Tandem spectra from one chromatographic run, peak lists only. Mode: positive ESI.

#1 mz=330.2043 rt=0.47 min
• [172.8624,588]
• [180.8893,63]
• [190.8731,730]
• [191.8724,61]
• [198.9029,51]
• [200.8678,165]
• [201.8659,91]
• [202.8737,313]
• [204.8746,51]
• [208.8830,688]
• [218.8696,249]
• [219.8736,75]
• [220.8828,68]
• [226.8940,1000]
• [227.8941,56]
• [236.8794,218]
• [246.8618,431]
• [248.8637,68]
• [254.8877,269]
• [264.8729,303]
• [282.8831,366]
• [284.8871,54]

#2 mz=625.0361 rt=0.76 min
• [393.9720,24]
• [475.9951,27]
• [477.9899,40]
• [540.0063,114]
• [558.0188,37]
• [622.0292,1000]
• [623.0318,184]

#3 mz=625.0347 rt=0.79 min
• [393.9713,27]
• [455.9892,24]
• [475.9950,26]
• [477.9886,46]
• [540.0070,120]
• [558.0174,41]
• [622.0288,1000]
• [623.0317,188]

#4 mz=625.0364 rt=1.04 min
• [393.9706,22]
• [455.9865,22]
• [475.9919,25]
• [477.9894,44]
• [540.0056,112]
• [558.0183,37]
• [622.0286,1000]
• [623.0315,193]

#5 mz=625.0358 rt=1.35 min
• [393.9701,22]
• [475.9935,26]
• [477.9898,44]
• [540.0063,110]
• [558.0163,32]
• [622.0287,1000]
• [623.0322,200]

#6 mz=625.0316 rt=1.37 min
• [393.9713,24]
• [455.9888,23]
• [475.9938,24]
• [477.9897,41]
• [540.0071,112]
• [558.0178,36]
• [622.0289,1000]
• [623.0317,191]

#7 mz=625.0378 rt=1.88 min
• [393.9708,25]
• [455.9879,20]
• [475.9943,23]
• [477.9902,44]
• [540.0065,118]
• [558.0185,35]
• [622.0295,1000]
• [623.0314,194]

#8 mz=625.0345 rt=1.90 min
• [393.9703,26]
• [455.9891,21]
• [475.9940,28]
• [477.9901,46]
• [540.0061,113]
• [558.0168,36]
• [622.0288,1000]
• [623.0312,186]

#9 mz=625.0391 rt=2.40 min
• [393.9711,23]
• [455.9865,21]
• [475.9937,24]
• [477.9915,39]
• [540.0068,117]
• [558.0175,33]
• [622.0288,1000]
• [623.0319,197]

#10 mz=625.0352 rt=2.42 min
• [393.9716,25]
• [455.9892,21]
• [475.9959,23]
• [477.9895,44]
• [540.0065,108]
• [558.0178,39]
• [622.0288,1000]
• [623.0317,190]

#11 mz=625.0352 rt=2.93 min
• [393.9712,26]
• [455.9882,26]
• [475.9945,25]
• [477.9897,43]
• [540.0060,111]
• [558.0176,37]
• [622.0288,1000]
• [623.0312,194]

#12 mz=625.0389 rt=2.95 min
• [393.9706,28]
• [475.9949,27]
• [477.9890,44]
• [540.0061,109]
• [558.0167,37]
• [622.0286,1000]
• [623.0312,188]

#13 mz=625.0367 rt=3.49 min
• [393.9715,26]
• [475.9938,22]
• [477.9905,42]
• [540.0063,110]
• [558.0159,36]
• [622.0286,1000]
• [623.0320,197]

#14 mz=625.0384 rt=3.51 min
• [393.9715,26]
• [455.9880,27]
• [475.9953,30]
• [477.9899,49]
• [540.0063,124]
• [558.0168,41]
• [622.0288,1000]
• [623.0322,194]

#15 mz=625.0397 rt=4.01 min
• [393.9718,21]
• [475.9929,23]
• [477.9897,39]
• [540.0060,110]
• [558.0174,33]
• [622.0284,1000]
• [623.0314,193]

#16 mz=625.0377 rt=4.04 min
• [393.9719,21]
• [475.9943,22]
• [477.9895,41]
• [540.0060,107]
• [558.0173,34]
• [622.0286,1000]
• [623.0311,190]

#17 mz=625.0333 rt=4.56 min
• [393.9725,27]
• [413.9769,22]
• [455.9893,25]
• [475.9943,32]
• [477.9901,50]
• [540.0068,127]
• [558.0188,40]
• [622.0291,1000]
• [623.0314,193]

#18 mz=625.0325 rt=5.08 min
• [393.9720,24]
• [455.9898,21]
• [475.9955,23]
• [477.9907,45]
• [540.0067,111]
• [558.0170,37]
• [622.0287,1000]
• [623.0317,196]

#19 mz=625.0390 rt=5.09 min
• [393.9725,30]
• [413.9776,20]
• [455.9889,25]
• [475.9935,28]
• [477.9901,54]
• [540.0070,127]
• [558.0175,42]
• [622.0289,1000]
• [623.0319,195]

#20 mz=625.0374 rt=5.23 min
• [393.9709,22]
• [455.9870,20]
• [475.9937,22]
• [477.9892,42]
• [540.0078,110]
• [558.0184,31]
• [622.0292,1000]
• [623.0317,183]

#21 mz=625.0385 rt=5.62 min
• [393.9723,25]
• [455.9893,22]
• [475.9933,33]
• [477.9912,53]
• [540.0068,120]
• [558.0172,41]
• [622.0286,1000]
• [623.0319,198]

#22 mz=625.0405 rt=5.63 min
• [393.9717,36]
• [413.9771,20]
• [415.9734,22]
• [455.9886,25]
• [475.9939,33]
• [477.9904,55]
• [540.0067,124]
• [558.0174,41]
• [622.0291,1000]
• [623.0317,196]

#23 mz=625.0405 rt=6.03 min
• [393.9706,22]
• [455.9874,21]
• [475.9937,21]
• [477.9898,43]
• [540.0069,112]
• [558.0176,33]
• [622.0290,1000]
• [623.0316,182]

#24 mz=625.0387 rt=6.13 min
• [393.9703,22]
• [475.9940,23]
• [477.9902,45]
• [540.0062,116]
• [558.0189,33]
• [622.0290,1000]
• [623.0316,186]

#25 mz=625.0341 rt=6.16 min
• [393.9734,30]
• [455.9878,24]
• [475.9940,25]
• [477.9910,49]
• [540.0057,117]
• [558.0176,44]
• [622.0289,1000]
• [623.0320,188]

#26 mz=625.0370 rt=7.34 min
• [393.9718,25]
• [455.9891,26]
• [475.9936,24]
• [477.9895,44]
• [540.0060,125]
• [558.0176,41]
• [622.0284,1000]
• [623.0312,186]

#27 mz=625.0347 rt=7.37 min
• [475.9949,23]
• [477.9910,38]
• [540.0066,107]
• [558.0197,33]
• [622.0289,1000]
• [623.0319,184]

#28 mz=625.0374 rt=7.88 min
• [393.9717,23]
• [475.9944,23]
• [477.9909,48]
• [540.0066,109]
• [558.0175,36]
• [622.0291,1000]
• [623.0330,180]

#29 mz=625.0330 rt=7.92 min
• [393.9709,25]
• [475.9948,24]
• [477.9905,50]
• [540.0065,122]
• [558.0165,38]
• [622.0287,1000]
• [623.0312,193]

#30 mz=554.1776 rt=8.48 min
• [199.1327,180]
• [207.0321,122]
• [223.0632,768]
• [224.0647,211]
• [225.0439,572]
• [266.9982,204]
• [281.0523,219]
• [285.0101,559]
• [286.0086,136]
• [299.0632,728]
• [300.0636,172]
• [301.0616,116]
• [311.2970,150]
• [355.0698,1000]
• [356.0708,349]
• [357.0707,236]
• [358.0684,112]
• [371.1046,152]
• [372.1004,127]
• [550.6274,179]
• [551.6336,580]
• [552.6339,229]

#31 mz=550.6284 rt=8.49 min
• [73.0473,37]
• [199.1336,37]
• [207.0313,29]
• [223.0644,271]
• [224.0680,19]
• [225.0432,188]
• [226.0430,39]
• [267.0017,49]
• [281.0478,65]
• [285.0099,194]
• [297.0854,31]
• [298.3464,35]
• [299.0623,224]
• [311.2951,40]
• [355.0690,371]
• [356.0686,58]
• [359.0301,24]
• [371.0969,35]
• [373.0834,24]
• [494.0050,23]
• [547.4032,20]
• [550.6296,1000]

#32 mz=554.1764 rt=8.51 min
• [199.1342,173]
• [200.1367,67]
• [223.0645,543]
• [224.0635,110]
• [225.0417,459]
• [266.9953,107]
• [268.9765,86]
• [281.0539,133]
• [285.0075,276]
• [286.0125,84]
• [299.0634,590]
• [300.0583,90]
• [301.0601,63]
• [311.2941,251]
• [355.0701,610]
• [356.0711,427]
• [357.0629,130]
• [371.1019,69]
• [372.0981,75]
• [550.6255,212]
• [551.6329,1000]
• [552.6305,146]

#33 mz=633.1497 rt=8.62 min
• [223.0678,73]
• [224.0655,37]
• [287.0048,41]
• [300.0640,38]
• [301.0617,53]
• [356.0703,45]
• [357.0635,112]
• [358.0709,39]
• [361.0245,39]
• [633.1483,1000]

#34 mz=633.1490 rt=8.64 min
• [223.0641,39]
• [224.0629,24]
• [225.0591,31]
• [283.2646,44]
• [285.0073,35]
• [287.0082,23]
• [301.0572,66]
• [309.2853,24]
• [311.2922,55]
• [355.0728,42]
• [356.0705,41]
• [357.0685,124]
• [358.0672,52]
• [373.1021,29]
• [633.1521,1000]

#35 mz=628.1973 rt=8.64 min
• [73.0448,97]
• [223.0630,465]
• [224.0646,118]
• [225.0438,275]
• [267.0004,159]
• [281.0540,149]
• [285.0117,494]
• [286.0131,86]
• [299.0622,412]
• [300.0627,142]
• [301.0575,109]
• [341.0151,160]
• [355.0703,1000]
• [356.0698,518]
• [357.0703,283]
• [359.0312,264]
• [360.0284,91]
• [361.0207,87]
• [371.1012,208]
• [373.1003,129]
• [429.0840,146]
• [625.0393,126]

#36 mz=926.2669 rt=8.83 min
• [149.0450,120]
• [223.0639,119]
• [266.9990,103]
• [281.0497,151]
• [285.0155,137]
• [297.0836,142]
• [299.0610,288]
• [341.0146,121]
• [355.0695,1000]
• [356.0715,336]
• [357.0666,278]
• [359.0281,363]
• [360.0309,142]
• [371.1029,421]
• [372.1064,228]
• [373.0970,180]
• [429.0887,241]
• [431.0825,160]
• [445.1136,147]
• [922.0150,110]
• [923.0056,239]
• [924.0122,98]

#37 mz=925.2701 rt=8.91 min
• [223.0649,171]
• [239.0946,135]
• [281.0525,174]
• [285.0125,149]
• [297.0795,101]
• [299.0609,218]
• [301.0585,72]
• [341.0156,123]
• [355.0705,1000]
• [356.0701,396]
• [357.0683,224]
• [359.0280,269]
• [360.0334,93]
• [361.0289,85]
• [371.0999,544]
• [372.1019,139]
• [429.0872,315]
• [430.0920,202]
• [431.0808,84]
• [445.1183,165]
• [922.0131,964]
• [923.0161,338]

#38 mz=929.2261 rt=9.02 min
• [223.0647,50]
• [281.0503,23]
• [287.0081,25]
• [299.0615,69]
• [300.0626,48]
• [355.0715,181]
• [356.0699,116]
• [357.0678,110]
• [358.0686,44]
• [359.0261,65]
• [360.0270,56]
• [361.0248,39]
• [371.1032,91]
• [372.1019,44]
• [373.0968,41]
• [374.0978,23]
• [429.0855,68]
• [430.0862,32]
• [431.0881,59]
• [445.1215,25]
• [447.1170,36]
• [929.2254,1000]

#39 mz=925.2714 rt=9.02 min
• [223.0646,132]
• [225.0431,77]
• [281.0513,110]
• [285.0108,157]
• [297.0833,103]
• [299.0612,302]
• [300.0648,71]
• [341.0168,93]
• [355.0699,1000]
• [356.0714,380]
• [357.0676,138]
• [359.0284,283]
• [360.0298,128]
• [371.0997,480]
• [372.1030,126]
• [373.1008,118]
• [429.0904,279]
• [430.0906,92]
• [431.0854,88]
• [445.1194,134]
• [922.0061,401]
• [923.0200,125]

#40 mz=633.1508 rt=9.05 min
• [223.0647,70]
• [224.0663,36]
• [225.0608,46]
• [226.0421,28]
• [227.0487,16]
• [267.0001,17]
• [268.0024,20]
• [283.0482,18]
• [285.0163,28]
• [286.0063,25]
• [287.0094,26]
• [299.0606,39]
• [300.0652,23]
• [301.0639,33]
• [302.0611,17]
• [355.0707,66]
• [356.0731,88]
• [357.0700,103]
• [358.0655,27]
• [359.0302,23]
• [361.0312,21]
• [633.1495,1000]

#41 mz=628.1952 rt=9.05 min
• [149.0456,90]
• [167.0559,107]
• [223.0649,502]
• [224.0662,93]
• [225.0438,203]
• [266.9987,97]
• [281.0538,109]
• [285.0102,315]
• [286.0098,77]
• [297.0835,99]
• [299.0619,363]
• [300.0642,129]
• [341.0211,97]
• [355.0701,1000]
• [356.0702,340]
• [357.0685,256]
• [359.0311,177]
• [360.0313,89]
• [371.0988,156]
• [372.1007,67]
• [429.0885,99]
• [625.0378,70]

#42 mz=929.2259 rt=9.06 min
• [223.0669,26]
• [281.0512,27]
• [285.0086,61]
• [299.0610,90]
• [300.0614,31]
• [301.0632,29]
• [341.0218,33]
• [355.0692,219]
• [356.0704,151]
• [357.0671,121]
• [358.0673,33]
• [359.0296,89]
• [361.0280,46]
• [371.1017,62]
• [372.1027,72]
• [373.0998,58]
• [374.0962,42]
• [429.0894,66]
• [430.0926,35]
• [431.0834,36]
• [447.1226,35]
• [929.2248,1000]

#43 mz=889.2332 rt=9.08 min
• [73.0473,171]
• [147.0652,139]
• [149.0464,404]
• [167.0566,255]
• [221.0860,284]
• [225.0435,407]
• [239.0951,663]
• [240.0952,180]
• [281.0522,183]
• [285.0157,133]
• [299.0614,491]
• [300.0610,211]
• [341.0172,304]
• [355.0696,1000]
• [356.0687,287]
• [357.0698,223]
• [359.0283,956]
• [360.0284,230]
• [400.9839,133]
• [429.0893,879]
• [430.0882,279]
• [431.0830,195]

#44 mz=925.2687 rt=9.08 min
• [149.0450,66]
• [223.0634,126]
• [281.0550,102]
• [285.0098,70]
• [297.0812,86]
• [299.0640,263]
• [300.0675,78]
• [355.0705,1000]
• [356.0696,317]
• [357.0724,234]
• [359.0303,360]
• [360.0294,98]
• [361.0297,71]
• [371.1031,341]
• [372.1048,162]
• [373.0966,113]
• [429.0910,378]
• [430.0904,187]
• [431.0877,98]
• [445.1184,164]
• [922.0046,485]
• [923.0129,138]

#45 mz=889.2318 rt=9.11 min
• [149.0446,274]
• [167.0566,233]
• [221.0838,370]
• [225.0444,433]
• [239.0948,715]
• [240.0974,224]
• [281.0509,251]
• [285.0128,210]
• [299.0642,768]
• [300.0604,161]
• [301.0612,145]
• [341.0219,260]
• [355.0695,1000]
• [356.0690,463]
• [357.0670,253]
• [359.0291,664]
• [360.0286,313]
• [361.0269,228]
• [415.0381,195]
• [429.0882,850]
• [430.0888,274]
• [431.0850,221]

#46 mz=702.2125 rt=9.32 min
• [73.0470,79]
• [149.0443,167]
• [223.0637,407]
• [225.0425,139]
• [266.9993,110]
• [281.0492,157]
• [285.0104,229]
• [286.0094,93]
• [297.0809,73]
• [299.0624,345]
• [300.0612,144]
• [341.0212,139]
• [355.0693,1000]
• [356.0679,265]
• [357.0659,176]
• [359.0287,315]
• [360.0278,117]
• [361.0291,84]
• [371.1047,253]
• [372.1036,99]
• [429.0876,293]
• [431.0805,74]

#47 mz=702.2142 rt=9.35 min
• [73.0452,85]
• [149.0470,75]
• [223.0648,406]
• [224.0647,174]
• [225.0472,160]
• [281.0510,105]
• [285.0089,168]
• [297.0808,96]
• [299.0631,346]
• [300.0612,173]
• [301.0628,181]
• [341.0222,173]
• [355.0701,1000]
• [356.0718,333]
• [357.0688,268]
• [359.0273,367]
• [360.0312,158]
• [371.1008,303]
• [372.1052,121]
• [429.0854,183]
• [430.0910,77]
• [559.5186,74]

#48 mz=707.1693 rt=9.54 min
• [73.0463,24]
• [223.0638,39]
• [225.0519,22]
• [285.0113,15]
• [287.0089,15]
• [299.0627,23]
• [300.0633,27]
• [301.0613,14]
• [341.0167,14]
• [355.0708,60]
• [356.0703,46]
• [357.0682,68]
• [358.0695,22]
• [359.0345,23]
• [360.0350,20]
• [361.0255,36]
• [371.1051,16]
• [372.0999,16]
• [373.0997,14]
• [430.0922,16]
• [431.0881,24]
• [707.1686,1000]

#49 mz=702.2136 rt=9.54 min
• [167.0564,73]
• [223.0633,489]
• [224.0625,104]
• [225.0470,183]
• [266.9984,96]
• [281.0535,167]
• [285.0123,366]
• [297.0800,89]
• [299.0622,447]
• [300.0623,127]
• [301.0621,88]
• [341.0175,176]
• [355.0709,1000]
• [356.0714,290]
• [357.0695,155]
• [359.0286,381]
• [360.0263,133]
• [361.0298,88]
• [371.0987,296]
• [372.1021,112]
• [429.0901,256]
• [430.0873,84]

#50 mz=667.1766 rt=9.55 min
• [73.0452,84]
• [149.0452,129]
• [167.0544,123]
• [221.0844,147]
• [225.0459,143]
• [226.0437,84]
• [239.0946,193]
• [281.0517,108]
• [284.8154,176]
• [285.0134,132]
• [299.0589,206]
• [311.2945,1000]
• [312.3001,255]
• [341.0191,294]
• [342.0199,138]
• [343.0025,105]
• [355.0693,291]
• [356.0718,134]
• [359.0278,663]
• [360.0275,198]
• [361.0226,265]
• [429.0898,224]

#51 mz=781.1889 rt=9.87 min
• [167.0557,38]
• [223.0627,62]
• [224.0650,29]
• [225.0419,32]
• [281.0500,33]
• [285.0103,58]
• [299.0641,82]
• [300.0608,43]
• [301.0570,34]
• [343.0157,27]
• [355.0696,120]
• [356.0698,87]
• [357.0691,168]
• [358.0716,52]
• [359.0273,35]
• [360.0289,36]
• [361.0262,46]
• [371.1014,38]
• [372.1054,34]
• [373.0983,47]
• [430.0866,30]
• [781.1885,1000]

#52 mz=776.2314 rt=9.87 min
• [149.0460,100]
• [167.0547,93]
• [223.0642,397]
• [225.0423,195]
• [266.9995,111]
• [281.0502,135]
• [285.0104,198]
• [297.0831,124]
• [299.0623,563]
• [301.0616,92]
• [341.0206,151]
• [355.0710,1000]
• [356.0709,367]
• [357.0695,251]
• [359.0291,428]
• [360.0303,104]
• [371.0997,348]
• [372.1030,154]
• [373.0958,101]
• [429.0895,235]
• [430.0918,111]
• [445.1231,120]

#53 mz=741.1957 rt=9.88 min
• [147.0652,134]
• [149.0439,293]
• [167.0562,312]
• [168.0568,78]
• [221.0833,139]
• [225.0425,195]
• [239.0939,269]
• [281.0519,315]
• [282.0506,116]
• [299.0633,1000]
• [300.0616,287]
• [301.0588,147]
• [341.0174,144]
• [344.9796,154]
• [355.0709,139]
• [359.0308,324]
• [360.0301,94]
• [361.0250,112]
• [415.0380,194]
• [429.0925,131]
• [430.0920,84]
• [433.3019,118]

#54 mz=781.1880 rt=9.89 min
• [167.0539,28]
• [184.8896,32]
• [223.0631,51]
• [224.0608,28]
• [225.0584,46]
• [281.0496,70]
• [285.0131,41]
• [287.0052,32]
• [299.0644,92]
• [300.0608,73]
• [301.0627,51]
• [341.0196,32]
• [343.0180,41]
• [355.0699,168]
• [356.0724,145]
• [357.0680,140]
• [358.0693,31]
• [359.0307,53]
• [371.1042,43]
• [372.1025,30]
• [373.0984,37]
• [781.1874,1000]

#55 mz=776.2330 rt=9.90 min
• [73.0467,93]
• [149.0453,78]
• [167.0548,121]
• [223.0655,324]
• [225.0441,130]
• [266.9981,87]
• [281.0523,220]
• [285.0086,182]
• [297.0816,109]
• [299.0603,380]
• [300.0629,99]
• [341.0171,80]
• [342.0189,70]
• [355.0691,1000]
• [356.0721,379]
• [357.0687,188]
• [359.0277,362]
• [360.0313,182]
• [371.1009,342]
• [372.1006,78]
• [373.1019,78]
• [429.0930,260]

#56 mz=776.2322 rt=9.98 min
• [149.0444,82]
• [167.0554,82]
• [223.0635,304]
• [225.0447,132]
• [267.0005,83]
• [281.0514,182]
• [285.0095,205]
• [297.0834,102]
• [299.0631,458]
• [300.0631,146]
• [341.0187,143]
• [355.0701,1000]
• [356.0709,395]
• [357.0690,224]
• [359.0293,350]
• [360.0316,117]
• [371.1020,268]
• [372.1017,109]
• [373.0934,92]
• [429.0872,219]
• [430.0865,95]
• [445.1198,89]

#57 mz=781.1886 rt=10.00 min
• [223.0634,90]
• [225.0537,34]
• [281.0520,47]
• [285.0112,61]
• [286.0131,28]
• [297.0855,32]
• [299.0634,126]
• [300.0633,44]
• [301.0605,58]
• [355.0696,140]
• [356.0688,110]
• [357.0684,115]
• [358.0678,51]
• [359.0288,64]
• [360.0295,31]
• [361.0299,43]
• [362.0255,35]
• [371.0990,52]
• [372.1037,34]
• [373.0970,53]
• [431.0897,32]
• [781.1870,1000]

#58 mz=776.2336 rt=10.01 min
• [149.0453,142]
• [223.0640,305]
• [225.0447,110]
• [266.9953,96]
• [281.0518,172]
• [285.0105,212]
• [297.0811,72]
• [299.0639,561]
• [300.0627,109]
• [341.0191,85]
• [355.0701,1000]
• [356.0707,318]
• [357.0664,196]
• [359.0275,389]
• [360.0291,86]
• [361.0268,83]
• [371.1029,304]
• [372.1022,119]
• [373.0894,99]
• [429.0900,279]
• [430.0862,106]
• [445.1174,72]

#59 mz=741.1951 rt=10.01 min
• [147.0674,146]
• [149.0445,316]
• [167.0553,348]
• [221.0837,122]
• [225.0437,197]
• [239.0959,303]
• [281.0525,299]
• [282.0515,120]
• [285.0099,84]
• [299.0613,1000]
• [300.0619,157]
• [301.0591,151]
• [341.0136,140]
• [342.0183,96]
• [344.9758,160]
• [355.0670,128]
• [359.0293,437]
• [360.0271,164]
• [415.0387,254]
• [416.0383,114]
• [429.0859,118]
• [433.2976,149]

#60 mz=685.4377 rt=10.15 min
• [162.9081,53]
• [190.9022,117]
• [342.7726,65]
• [353.1603,60]
• [521.3815,64]
• [683.4600,88]
• [685.4350,1000]

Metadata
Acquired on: maXis
Run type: blank
Project: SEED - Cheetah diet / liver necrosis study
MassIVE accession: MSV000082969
